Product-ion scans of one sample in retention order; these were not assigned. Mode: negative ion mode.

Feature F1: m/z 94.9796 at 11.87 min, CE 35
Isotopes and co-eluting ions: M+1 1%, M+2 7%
76.969 999
94.980 303

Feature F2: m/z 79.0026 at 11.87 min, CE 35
60.992 999

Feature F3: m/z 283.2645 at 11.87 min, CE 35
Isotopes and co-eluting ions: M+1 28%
50.936 62
57.108 53
72.139 59
91.078 107
109.607 61
219.349 71
283.264 999

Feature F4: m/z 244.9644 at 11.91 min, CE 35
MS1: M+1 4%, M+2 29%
60.992 999
111.096 393
180.792 455
188.938 490

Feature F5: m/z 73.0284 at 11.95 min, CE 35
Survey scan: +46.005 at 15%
53.234 21
67.170 24
69.653 20
73.028 999

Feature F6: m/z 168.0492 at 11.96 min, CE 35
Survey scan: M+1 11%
81.952 484
91.080 61
125.097 79
139.103 59
162.199 81
168.049 999

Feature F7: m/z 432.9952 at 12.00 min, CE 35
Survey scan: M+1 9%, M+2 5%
60.992 999
91.076 36

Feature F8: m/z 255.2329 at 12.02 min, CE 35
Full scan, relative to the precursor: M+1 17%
78.112 10
80.098 9
255.233 999

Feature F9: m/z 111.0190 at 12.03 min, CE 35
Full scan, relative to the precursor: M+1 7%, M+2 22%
52.073 45
111.019 999

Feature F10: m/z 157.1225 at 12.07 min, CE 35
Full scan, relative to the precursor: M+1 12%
59.013 17
74.993 24
90.970 39
94.979 33
97.065 21
107.896 18
113.060 61
139.075 16
154.910 16
157.123 999

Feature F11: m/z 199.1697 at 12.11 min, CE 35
58.993 195
68.995 196
74.936 37
128.996 610
146.987 67
155.108 79
173.788 50
199.170 999

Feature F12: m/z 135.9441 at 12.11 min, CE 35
91.076 53
109.941 999
126.922 46
135.944 762

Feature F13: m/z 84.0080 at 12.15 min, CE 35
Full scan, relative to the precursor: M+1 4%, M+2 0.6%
52.146 999
55.790 967
56.609 933

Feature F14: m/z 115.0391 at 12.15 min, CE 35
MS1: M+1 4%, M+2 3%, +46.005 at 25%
59.013 196
71.012 112
71.049 999
80.083 87
97.028 287
115.039 738

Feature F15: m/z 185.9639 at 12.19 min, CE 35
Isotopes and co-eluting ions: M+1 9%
51.010 222
60.992 999
61.995 374
91.075 421
91.081 428
115.961 411

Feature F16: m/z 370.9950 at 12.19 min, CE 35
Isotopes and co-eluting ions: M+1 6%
60.992 999

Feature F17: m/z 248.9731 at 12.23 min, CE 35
60.992 450
62.996 290
87.008 211
137.024 217
143.070 345
181.793 213
191.245 178
231.087 429
248.973 999

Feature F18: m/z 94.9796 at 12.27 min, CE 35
76.969 999
94.980 329

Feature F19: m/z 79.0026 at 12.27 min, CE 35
60.992 999

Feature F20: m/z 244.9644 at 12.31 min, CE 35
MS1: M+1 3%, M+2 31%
60.992 999
87.008 588
124.161 452
204.930 508
220.884 482

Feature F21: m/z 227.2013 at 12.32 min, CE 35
68.888 49
91.076 67
113.023 68
227.201 999

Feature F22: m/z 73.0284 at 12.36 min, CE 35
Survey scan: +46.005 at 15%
52.737 24
59.241 22
59.647 20
64.830 20
64.903 19
65.168 20
65.407 20
69.246 24
73.028 999

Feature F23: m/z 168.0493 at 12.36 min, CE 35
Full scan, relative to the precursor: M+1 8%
69.998 73
81.952 381
125.096 156
153.006 99
166.168 60
168.049 999

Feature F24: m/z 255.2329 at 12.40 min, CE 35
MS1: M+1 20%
91.078 27
147.285 10
182.629 12
227.472 12
255.233 999

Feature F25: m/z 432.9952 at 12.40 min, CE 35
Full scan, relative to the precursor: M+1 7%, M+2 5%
60.992 999

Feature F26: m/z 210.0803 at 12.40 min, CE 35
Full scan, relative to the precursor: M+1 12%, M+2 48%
50.412 54
55.507 53
63.311 44
64.396 49
79.956 90
91.076 59
97.333 69
163.716 65
166.054 999
199.524 85

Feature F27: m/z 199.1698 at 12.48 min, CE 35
58.993 181
68.994 180
99.005 70
103.893 48
128.996 783
138.157 55
146.986 94
199.170 999

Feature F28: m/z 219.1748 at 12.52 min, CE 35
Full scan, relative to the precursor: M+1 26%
57.033 57
84.949 40
201.113 62
219.175 999

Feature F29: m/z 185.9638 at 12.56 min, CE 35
60.992 999
76.036 522
114.957 526
115.961 550
163.971 399

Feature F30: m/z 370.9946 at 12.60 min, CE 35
60.992 999
91.077 34

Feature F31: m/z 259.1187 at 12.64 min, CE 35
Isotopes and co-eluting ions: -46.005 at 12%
87.008 999
113.059 470
204.106 395
259.117 499

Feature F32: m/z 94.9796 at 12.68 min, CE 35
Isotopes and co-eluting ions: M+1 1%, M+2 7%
76.969 999
94.980 305

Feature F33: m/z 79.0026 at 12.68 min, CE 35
60.992 999

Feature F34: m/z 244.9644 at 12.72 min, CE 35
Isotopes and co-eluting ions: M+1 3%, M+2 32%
53.042 830
60.992 906
71.959 916
155.160 999

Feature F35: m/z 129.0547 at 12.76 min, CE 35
58.993 999
59.013 347
68.995 568
83.049 263
85.028 767
85.065 460
111.044 864
129.054 929

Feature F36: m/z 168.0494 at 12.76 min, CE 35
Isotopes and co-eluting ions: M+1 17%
53.083 42
81.952 286
125.097 75
153.006 76
168.049 999

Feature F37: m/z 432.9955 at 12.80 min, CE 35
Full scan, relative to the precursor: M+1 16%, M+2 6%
60.992 999

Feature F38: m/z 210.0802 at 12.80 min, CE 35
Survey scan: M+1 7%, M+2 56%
61.090 50
79.956 106
80.929 68
166.054 999

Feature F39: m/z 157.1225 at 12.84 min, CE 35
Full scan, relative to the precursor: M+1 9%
74.993 25
90.970 38
95.048 17
113.060 71
157.123 999

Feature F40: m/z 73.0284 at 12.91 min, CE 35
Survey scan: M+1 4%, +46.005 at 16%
72.992 38
73.028 999

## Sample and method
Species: Mus musculus
Acquired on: Thermo Q Exactive Orbitrap
Preparation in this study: Cells rinsed in ice-cold ammonium acetate, extracted with 80% methanol, dried, resuspended in water/acetonitrile; ZIC-pHILIC HILIC column, Q-Exactive, polarity switching, MS1 resolution 70,000.
Sample: material: primary NK cells from spleen; treatment: IL-2 and IL-15 stimulation
Data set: Primary human and mouse NK cell metabolomics
Accession: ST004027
